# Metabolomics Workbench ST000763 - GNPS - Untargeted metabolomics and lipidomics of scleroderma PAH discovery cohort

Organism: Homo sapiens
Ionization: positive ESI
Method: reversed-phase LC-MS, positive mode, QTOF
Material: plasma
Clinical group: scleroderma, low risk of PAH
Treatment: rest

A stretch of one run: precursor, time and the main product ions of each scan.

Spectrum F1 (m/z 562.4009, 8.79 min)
562.3956 100.0
392.2292 1.8
88.1120 35.3

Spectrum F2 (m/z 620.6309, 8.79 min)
620.6304 100.0
603.6091 0.7
603.5732 0.7
603.4064 1.0
602.6231 16.6
585.5854 0.9
525.8818 0.5
525.2264 1.5
354.3716 6.3
284.2957 2.3
272.9255 0.8
266.2834 9.4
109.1016 0.6
88.1128 0.6

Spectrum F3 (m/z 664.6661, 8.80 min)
664.6579 100.0
647.6653 2.0
647.5450 1.9
646.6475 55.8
629.5310 9.6
628.6303 5.1
608.3896 2.2
577.4128 2.2
563.4016 1.5
496.2653 2.6
377.2498 1.3
316.3221 2.6
298.3096 1.9
284.2948 1.6
264.2672 2.1
263.2555 2.0
262.2538 2.1
88.1114 1.6

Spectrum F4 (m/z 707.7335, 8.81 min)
707.7342 100.0
690.7142 19.7
690.6845 5.3
690.5999 9.3
672.6025 13.8
644.6262 9.3
634.6506 4.6
630.5411 9.5
608.6365 36.2
590.6384 3.4
524.4702 20.2
523.4841 10.0
462.3527 4.5
433.3238 3.2
268.2975 3.8
262.2548 3.0
88.1127 20.7
59.0619 4.4

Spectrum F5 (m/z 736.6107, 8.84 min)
736.6047 100.0
719.7407 2.3
719.5778 14.8
719.5248 8.6
719.4624 3.5
701.5687 56.5
685.5234 5.1
683.5632 17.6
659.6196 2.2
634.6404 3.0
633.6660 2.5
632.6384 4.9
433.2655 7.9
431.2810 26.7
413.2639 2.7
194.9982 3.8
179.0005 11.0
88.1148 3.7

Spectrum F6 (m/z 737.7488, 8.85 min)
737.7470 100.0
650.6445 19.8
632.6335 46.6
614.6248 3.7
264.2683 8.1
88.1134 56.0

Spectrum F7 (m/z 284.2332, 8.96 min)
284.2306 47.4
267.1796 6.7
267.1422 5.2
267.1291 5.6
266.1857 4.8
239.1439 19.4
225.1222 9.9
224.1433 4.6
201.1596 13.6
199.1782 8.9
199.1380 5.8
198.1579 4.8
197.1297 6.6
197.0935 5.3
183.1181 4.8
155.0784 4.7
114.9629 5.4
88.1135 100.0

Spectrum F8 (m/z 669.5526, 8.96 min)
669.5541 100.0
652.6018 1.0
651.6343 1.0
634.5894 2.1
587.4859 0.9
413.2601 1.4
369.3494 32.7
367.3339 1.9
301.2180 0.9
301.2071 1.6
273.2570 0.8
247.2470 0.8
233.2226 0.8
219.2191 0.7
175.1508 1.3
161.1328 1.9
135.1182 1.3
121.0973 0.8

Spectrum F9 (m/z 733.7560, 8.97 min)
733.7591 14.6
716.5904 3.3
675.6561 2.4
634.6460 100.0
616.6387 12.5
550.4943 3.9
368.3870 2.7
337.2791 3.3
284.2950 3.7
282.2812 2.1
266.2843 6.8
184.0773 4.7
88.1122 6.5

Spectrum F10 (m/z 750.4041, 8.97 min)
750.4065 18.5
709.3780 100.0
88.1131 2.8

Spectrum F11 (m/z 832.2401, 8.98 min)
832.2393 100.0
815.2145 1.4
773.5026 0.7
772.6028 1.0
649.5160 0.8
577.1249 1.3
503.1064 3.4
429.0885 3.6
415.0401 2.0
400.9820 0.9
355.0688 19.6
341.0191 2.2
295.1058 0.8
281.0510 5.6
266.9974 1.0
221.0846 3.3
207.0322 0.7
184.0732 2.1

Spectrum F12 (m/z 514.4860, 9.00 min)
514.4808 58.8
413.2745 13.5
413.2526 2.7
116.1397 2.8
89.1181 2.5
88.1137 100.0

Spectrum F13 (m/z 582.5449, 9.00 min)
582.5434 100.0
565.5902 2.2
565.5427 11.3
565.5138 4.4
547.5770 4.0
547.5454 2.2
337.3130 41.9
309.2810 63.8
281.2507 35.4
239.2345 1.4
95.0872 1.8

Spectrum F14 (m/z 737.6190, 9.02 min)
737.6103 100.0
720.5798 3.0
702.5744 23.3
684.5636 4.6
664.6664 2.2
650.6747 1.5
650.6400 4.2
646.6489 9.9
634.6526 4.9
632.6315 4.6
579.5301 11.6
432.2834 6.8
431.2841 3.6
264.2677 1.5
179.0024 3.9
88.1135 7.1
74.0986 2.2
59.0636 2.0

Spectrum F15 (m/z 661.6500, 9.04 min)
661.6461 20.3
626.6091 100.0
360.3540 5.4
346.3337 6.6

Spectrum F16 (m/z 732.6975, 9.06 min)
732.6970 100.0
730.3508 0.6
715.6921 0.6
715.5218 0.6
697.6746 0.5
697.5957 2.0
664.6573 1.7
646.6478 2.1
549.4862 0.7
547.3264 0.8
459.3492 0.5
383.3357 0.5
371.3557 2.4
370.3557 4.3
369.3517 2.0
337.2719 0.7
184.0723 5.3
88.1134 12.9

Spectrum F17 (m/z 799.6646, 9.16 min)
799.6594 100.0
782.6358 2.0
781.7238 6.6
739.5716 0.9
681.6262 1.7
598.4892 6.0
597.4896 1.8
478.3970 4.5
477.3910 3.3
392.2883 16.1
391.2845 16.0
311.2590 0.9
280.1644 0.9
279.1615 1.9
184.0722 6.1
167.0329 1.9
150.0275 1.0
149.0225 4.8

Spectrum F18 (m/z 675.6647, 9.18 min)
675.6628 9.0
658.6368 7.3
642.8817 6.4
642.6654 16.4
642.4773 4.6
642.2854 7.3
642.0887 5.6
641.6873 4.6
640.6258 100.0
638.5878 3.4
360.3507 35.6
281.2840 2.7

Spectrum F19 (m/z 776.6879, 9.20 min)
776.6768 100.0
759.7432 4.0
759.7069 4.1
758.5621 2.6
716.5791 2.8
716.4587 1.9
680.6020 1.8
675.6648 10.7
658.6251 3.6
640.6288 54.1
575.4969 3.1
479.3971 2.0
385.2769 3.2
369.3548 5.5
360.3608 2.3
184.0727 1.9
118.0853 1.8
88.1128 15.2

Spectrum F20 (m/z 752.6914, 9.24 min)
752.6911 100.0
611.5359 0.5
392.2936 0.8
369.3519 1.0
361.2777 0.8
88.1135 24.2
88.0778 0.9

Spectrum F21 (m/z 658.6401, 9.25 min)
658.6452 79.2
640.6272 100.0
369.3513 12.5
360.3523 13.3

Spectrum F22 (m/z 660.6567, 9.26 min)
660.6618 100.0
643.5918 0.9
642.6423 15.1
630.6512 1.3
396.4179 0.7
387.3641 1.1
370.3541 1.1
369.3535 0.8
361.3560 1.3
360.3514 0.6
292.2985 2.2
282.2775 3.9
264.2676 21.7
252.2668 1.8
247.2427 0.6

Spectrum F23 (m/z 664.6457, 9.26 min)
664.6489 100.0
662.6061 0.8
662.5389 0.8
647.6552 1.4
647.5753 3.7
646.6538 5.7
629.6245 0.6
629.5378 4.4
608.3784 0.6
577.4318 0.6
563.4075 1.2
552.3221 0.7
377.2576 0.8
369.3505 24.6
367.3375 3.1
264.2665 1.6
215.1740 0.7
88.1117 0.7

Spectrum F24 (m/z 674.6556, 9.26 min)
674.6562 18.8
657.6330 3.5
639.6225 100.0
359.3464 12.7

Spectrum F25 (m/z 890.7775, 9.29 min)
890.7754 100.0
873.7457 5.8
855.7422 96.7
837.7292 8.3
617.5072 5.1
616.4924 2.4
601.5192 2.4
599.5023 21.2
593.5030 3.4
592.5001 3.7
591.4955 4.1
590.4886 2.6
577.5201 25.5
576.5077 3.8
575.5018 3.2
573.4882 12.6
261.2211 5.4

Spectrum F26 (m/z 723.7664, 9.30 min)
723.7706 100.0
706.7296 3.3
705.7196 2.3
688.7341 1.7
688.6338 19.3
678.6649 2.1
663.5673 3.6
663.4568 4.6
660.6604 6.4
636.6702 15.3
608.5704 9.3
450.3761 2.0
424.3841 2.8
423.3866 2.3
340.2947 2.0
268.2945 1.8
88.1127 29.9
59.0635 8.2

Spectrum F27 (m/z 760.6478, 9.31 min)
743.6149 3.9
577.5184 88.6
575.4990 3.8
487.3773 13.8
461.3616 7.3
185.0748 3.7
184.0723 100.0

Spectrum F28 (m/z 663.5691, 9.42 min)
663.5604 100.0
607.3912 6.2
576.4134 4.9
562.3987 4.3
551.3257 5.8
495.2637 5.4
369.3509 80.9
295.2257 25.8
293.2068 2.1
277.2153 10.2
243.2121 1.8
233.2249 1.7
203.1808 1.9
161.1318 2.3
147.1140 2.2

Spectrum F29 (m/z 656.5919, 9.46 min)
656.5945 30.7
639.5764 10.0
639.5450 2.4
639.4427 2.2
621.4171 4.0
591.3765 10.3
579.3293 2.3
495.4450 2.9
439.3799 6.0
383.3112 2.9
369.3504 100.0
309.0479 3.8
281.0192 2.1
271.2255 2.7
175.1470 2.1
161.1318 2.7

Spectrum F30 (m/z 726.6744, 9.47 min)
726.6754 100.0
724.8164 0.8
709.6104 1.9
709.5468 1.5
667.4949 1.2
523.4883 1.6
509.4513 1.1
495.4335 1.7
481.4174 3.7
467.4100 2.5
453.3937 2.7
442.4166 1.0
439.3412 0.7
336.1253 0.6
325.3069 1.3
88.1125 10.2

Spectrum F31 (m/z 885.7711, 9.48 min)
868.7097 48.8
850.6966 3.4
626.5234 9.3
625.5172 3.8
614.4841 2.9
612.4681 4.1
602.5198 5.7
601.5214 3.1
600.5067 2.4
598.4896 3.8
588.4716 2.7
586.4542 2.0
576.5065 100.0
575.5027 53.3
574.4908 63.5
573.4868 32.7

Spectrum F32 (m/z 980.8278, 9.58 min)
963.7277 100.0
655.4931 10.9
291.2319 7.2

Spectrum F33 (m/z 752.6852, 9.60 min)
752.6815 100.0
717.6772 1.0
577.5188 6.5
563.5009 3.3
551.5064 1.4
549.4874 4.3
535.4733 4.2
521.4582 2.2
509.4537 2.1
507.4375 4.4
493.4260 4.9
481.4211 4.7
479.4078 11.1
467.4139 1.4
465.3951 1.0
453.3929 7.1
361.2693 2.2
88.1135 9.6

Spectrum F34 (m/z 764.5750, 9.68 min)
764.5712 100.0
729.6938 4.3
623.5081 1.9
617.1718 2.5
616.1791 2.4
605.5479 10.6
579.5352 29.1
577.5219 17.4
575.4930 2.9
551.5018 21.3
549.4844 5.5
519.4453 2.2
493.4217 3.7
491.4102 16.7
465.3921 10.9
463.3841 3.1
313.2787 1.9
102.1274 9.1

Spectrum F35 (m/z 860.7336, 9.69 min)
860.7285 100.0
843.7029 16.3
825.6842 1.1
587.4661 3.7
577.5164 6.2
575.5073 2.6
573.4857 2.0
551.5026 51.3
549.4877 31.8
547.4769 1.1
313.2741 1.2
88.1140 1.7

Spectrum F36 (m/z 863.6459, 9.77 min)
863.6516 100.0
860.8904 1.1
846.7479 1.3
846.7099 1.4
828.7290 1.2
604.5361 22.3
603.5346 7.9
578.5243 1.0
577.5224 1.2
576.5042 24.3
575.5005 10.9
564.4700 2.4
550.4897 1.2
548.4755 1.5
547.4695 0.9
102.1293 0.9
89.1156 0.8
88.1133 10.6

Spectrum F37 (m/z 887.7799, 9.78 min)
870.7249 46.9
852.7094 4.5
786.6003 4.5
614.4822 4.8
602.5198 22.7
601.5181 10.2
600.5074 22.5
599.4999 9.4
588.4760 3.8
587.4633 4.2
578.5202 100.0
577.5184 55.6
576.5037 56.0
575.4980 25.7
574.4910 4.5
552.5081 7.0
551.5048 7.1
88.1122 6.6

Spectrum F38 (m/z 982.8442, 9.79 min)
982.8373 100.0
979.7079 0.6
979.6877 0.5
965.7753 2.9
965.7317 5.7
938.6867 0.8
924.7058 9.0
923.6566 1.0
900.7062 12.9
900.6641 1.2
899.7167 0.9
897.6896 11.3
620.4622 0.6
446.3769 0.5
445.3653 1.0
88.1140 8.2

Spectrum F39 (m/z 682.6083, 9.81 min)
682.6055 78.3
665.5880 6.0
665.4626 2.8
647.5717 3.4
385.3445 14.5
369.3519 100.0
367.3350 28.1
297.2412 4.7
287.2793 3.4
279.2295 2.8
257.2306 2.5
233.2271 2.0
189.1653 2.2
175.1486 2.3
161.1311 3.5
147.1190 2.2

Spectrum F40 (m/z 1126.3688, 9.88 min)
1126.3774 100.0
1117.7112 3.6
1096.6671 1.8
984.7057 3.4
950.7095 7.5
900.7116 12.5
899.6880 5.7
850.6597 0.8
849.6876 7.1
802.4048 3.1
762.4763 0.7
761.4555 0.7
219.1716 2.8
184.0713 0.8
89.1216 0.8
89.1124 0.7
88.1129 15.0

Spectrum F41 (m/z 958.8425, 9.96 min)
958.8373 100.0
955.8005 1.1
941.7645 1.2
941.7332 0.8
900.7113 4.2
876.7139 38.4
875.7285 1.3
875.6902 1.1
873.6995 1.5
637.5173 0.8
630.6061 1.6
599.5076 1.2
102.1292 0.9
88.1124 7.0

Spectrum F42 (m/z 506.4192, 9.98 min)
506.4248 25.3
116.1437 100.0
102.1290 4.4
88.1138 10.3
74.0982 2.6

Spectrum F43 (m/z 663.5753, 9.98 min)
663.5790 100.0
607.3942 15.5
607.3661 4.8
576.4183 14.8
576.3914 3.2
562.3915 12.5
551.3271 20.0
495.2919 4.3
495.2648 16.3
439.2029 2.3
387.2790 2.2
383.1432 4.4
382.3480 2.2
369.3501 59.1
295.2255 6.1
155.0731 2.1
135.1111 2.3
102.1282 6.2

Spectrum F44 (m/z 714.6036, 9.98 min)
714.6010 75.0
540.4634 2.5
385.3458 13.8
369.3506 100.0
367.3370 14.0
287.2705 2.4
259.2406 2.4
257.2232 2.7
243.2118 3.5
175.1477 3.1
165.1671 2.8
161.1309 2.4
147.1138 2.5

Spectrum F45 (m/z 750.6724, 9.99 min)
750.6735 89.5
733.7481 7.1
563.5353 5.4
477.4261 3.7
88.1123 100.0

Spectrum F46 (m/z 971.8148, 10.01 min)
968.6806 6.7
954.7609 60.1
698.5210 12.9
674.5170 13.0
672.5049 13.8
671.5024 6.0
652.5378 8.5
650.5201 96.1
649.5168 45.0
648.5053 13.6
626.5201 100.0
625.5167 58.0
624.5059 64.0
623.5027 36.3
340.2921 6.4
339.2873 14.9
337.2739 10.6
269.2255 5.8

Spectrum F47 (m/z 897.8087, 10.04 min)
894.9039 5.0
880.7438 100.0
862.7350 16.0
626.5202 6.1
624.5059 4.8
604.5359 4.7
602.5200 78.1
601.5179 52.5
600.5038 83.0
599.5016 45.1
598.4894 68.0
597.4861 42.4
576.5057 5.5
574.4900 5.7
339.2892 5.6
337.2722 5.6
263.2367 4.0
261.2209 8.3

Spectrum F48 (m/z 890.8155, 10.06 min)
890.8088 100.0
887.9601 1.4
873.7458 4.7
617.5155 1.6
603.5331 24.1
591.4981 1.9
577.5181 19.8
575.5018 14.4
88.1138 37.7

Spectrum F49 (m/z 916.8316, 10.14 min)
916.8265 100.0
913.9030 1.8
899.7672 4.3
617.5126 1.3
605.5480 4.1
603.5344 22.2
601.5171 4.9
88.1133 47.8

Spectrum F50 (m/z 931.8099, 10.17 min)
928.8474 3.5
914.7336 9.8
649.5165 5.1
103.1316 13.2
102.1287 100.0
88.1136 5.4
74.0977 4.7

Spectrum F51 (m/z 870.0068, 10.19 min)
855.7510 100.0
782.5904 34.8
782.5627 69.5
599.4999 83.7
596.4799 15.2

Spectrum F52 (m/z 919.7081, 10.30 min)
919.7124 31.2
916.9172 2.9
853.7220 2.7
604.5381 6.9
603.5353 3.6
89.1166 12.4
88.1135 100.0

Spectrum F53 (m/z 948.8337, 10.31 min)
945.7712 3.3
931.7755 33.4
913.7613 2.8
651.5349 16.9
649.5182 27.9
647.5026 21.8
629.5469 2.2
627.5345 51.8
625.5193 22.5
603.5345 100.0
601.5186 12.0
341.3057 6.3
339.2888 8.2
311.2363 5.7
293.2262 3.0
287.2367 3.9
269.2270 3.6
203.1796 3.3

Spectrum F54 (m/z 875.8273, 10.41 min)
872.9887 5.5
858.7637 43.0
840.7521 8.5
604.5369 21.5
603.5366 9.6
602.5217 100.0
601.5187 70.9
580.5387 8.8
579.5350 5.1
578.5211 92.4
577.5181 69.7
576.5060 92.4
575.5029 69.6
574.4920 12.9
573.4882 6.6
552.5077 6.5
313.2755 5.7
263.2384 6.9

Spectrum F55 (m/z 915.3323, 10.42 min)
915.3316 100.0
614.8942 1.7
613.8904 12.3
612.8847 30.3
611.8790 46.8
610.8726 45.4
609.8647 5.1

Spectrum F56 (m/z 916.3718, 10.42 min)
614.8956 5.0
613.8915 41.8
612.8862 92.6
611.8791 100.0
610.8737 13.2

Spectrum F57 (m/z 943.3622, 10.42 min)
943.3623 100.0
926.8015 4.1
883.7714 4.0
651.5563 1.5
613.8885 7.0
612.8841 6.1
611.8731 10.1
589.5051 1.8
577.5146 2.3
60.0833 2.2
59.0646 4.3

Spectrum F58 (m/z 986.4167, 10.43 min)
986.4172 100.0
103.1302 0.7
102.1283 3.4
89.1177 0.6
88.1132 10.9

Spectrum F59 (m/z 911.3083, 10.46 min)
911.3053 100.0
829.7327 10.7
829.7109 8.9
627.5354 9.5
611.8821 9.9
610.8804 7.3
610.8589 7.7
609.8657 14.4
608.8518 13.3
607.8528 14.8
606.8443 11.4
605.5598 11.9
603.5341 16.3
601.5180 20.3
599.5068 7.2
577.5162 15.0
563.4915 6.4
551.5007 9.9

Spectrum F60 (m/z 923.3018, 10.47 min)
923.3047 100.0
920.3240 0.7
906.7963 1.2
906.7424 0.9
649.5149 0.6
640.6071 0.5
634.8860 0.6
625.5161 0.5
624.5018 0.7
601.5334 0.8
578.5140 1.2
577.5160 2.2
88.1114 0.6

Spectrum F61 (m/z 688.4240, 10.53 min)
671.4677 8.5
503.3023 12.8
369.3482 100.0
273.2665 4.0

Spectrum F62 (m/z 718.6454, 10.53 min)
718.6459 100.0
603.5427 0.6
397.4014 0.6
397.3667 1.8
395.3734 0.6
371.3545 10.5
370.3545 12.6
369.3508 6.0
289.2709 0.8
230.2000 1.1
184.0757 0.8
148.1176 0.6
136.1165 1.0
135.1189 0.9
121.1061 0.5

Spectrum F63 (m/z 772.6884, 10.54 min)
772.6912 100.0
404.2076 0.8
370.3542 3.2
369.3487 2.4
344.1968 6.7
343.1958 9.9
184.0740 2.0
100.1129 31.7
83.0857 1.0
55.0579 0.9

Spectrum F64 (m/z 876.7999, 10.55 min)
876.7952 59.9
874.0002 6.2
859.7702 21.7
605.5345 12.8
605.1413 4.7
603.5288 88.9
579.5211 9.3
579.4546 4.8
579.2734 11.4
579.0980 9.2
578.9026 13.4
578.7316 3.9
578.5278 7.9
577.5135 100.0
575.5002 15.6
339.2888 4.6
265.2511 8.3
239.2363 3.4

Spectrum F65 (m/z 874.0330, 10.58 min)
856.8436 96.2
856.7770 16.0
856.7424 36.9
786.6067 13.3
602.5150 31.5
601.5264 20.4
600.6260 17.8
600.5067 84.3
599.4954 17.5
577.5266 16.6
576.6118 30.9
576.5079 100.0
575.5047 69.1
574.5954 20.2
574.4798 26.2
573.4850 19.4
551.5045 12.0
265.2684 17.2

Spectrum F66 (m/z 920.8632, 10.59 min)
920.8593 100.0
903.8981 5.1
860.7667 0.7
604.5483 1.1
603.5352 0.6
599.5079 0.5
578.5198 1.7
577.5162 1.3
88.1137 12.6

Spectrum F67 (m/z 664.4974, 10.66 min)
647.4384 4.1
629.5332 7.6
608.3912 4.4
577.4227 2.0
552.3437 4.5
496.2621 3.4
369.3519 100.0
367.3362 2.8
247.2431 2.1
161.1304 3.0
147.1157 2.2

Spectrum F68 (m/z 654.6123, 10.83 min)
654.6184 40.8
381.3495 4.6
369.3523 100.0
367.3366 29.0
257.2284 2.2
243.2192 2.7
233.2260 4.2
203.1816 3.6
161.1353 2.1

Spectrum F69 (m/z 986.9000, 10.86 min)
986.9012 100.0
969.8717 2.7
969.8373 9.8
937.8283 2.6
867.7942 1.7
704.6854 3.0
673.5103 8.7
647.5155 7.3
641.5703 1.4
602.5004 3.5
407.3652 2.9
370.3535 2.2
369.3529 9.7
184.0733 2.3
102.1291 3.3
100.1135 3.6
88.1116 2.7

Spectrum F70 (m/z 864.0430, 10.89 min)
846.7993 31.5
604.5363 4.3
592.5787 2.5
590.5563 100.0
589.5536 44.7
578.5204 20.3
577.5177 10.8
564.5414 97.5
563.5387 45.7

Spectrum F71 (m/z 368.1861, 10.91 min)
351.1497 61.5
285.1437 41.5
281.1603 27.5
281.1059 27.5
280.1011 27.4
202.0496 23.3
197.1058 34.5
161.1374 20.8
102.1269 32.5
89.1147 7.7
88.1123 100.0

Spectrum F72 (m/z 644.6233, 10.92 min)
644.6244 41.2
459.2799 8.2
371.3568 80.7
370.3566 100.0
369.3500 41.6
369.1760 3.7
288.2800 4.0
247.2502 2.6
244.2151 3.4
243.2112 2.6
233.2217 2.5
230.1992 2.5
189.1648 2.1
179.1774 2.2
162.1359 2.1
161.1279 2.1
150.1395 2.0
147.1158 2.7

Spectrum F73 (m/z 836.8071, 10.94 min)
836.8060 71.4
819.7741 19.5
591.5770 2.9
577.5200 16.0
565.5555 11.0
563.5377 100.0
551.5015 4.3
549.4866 3.6
537.5212 56.3
535.5044 4.6

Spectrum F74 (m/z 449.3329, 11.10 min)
432.3267 2.0
432.2886 2.0
431.3727 3.4
407.2535 2.6
407.2029 4.1
366.2281 9.5
366.1961 6.6
366.1702 5.0
362.3002 8.5
362.2196 8.7
350.3337 5.5
348.3414 4.3
150.0256 2.5
102.1287 14.0
89.1189 3.8
88.1140 7.7
59.0627 100.0
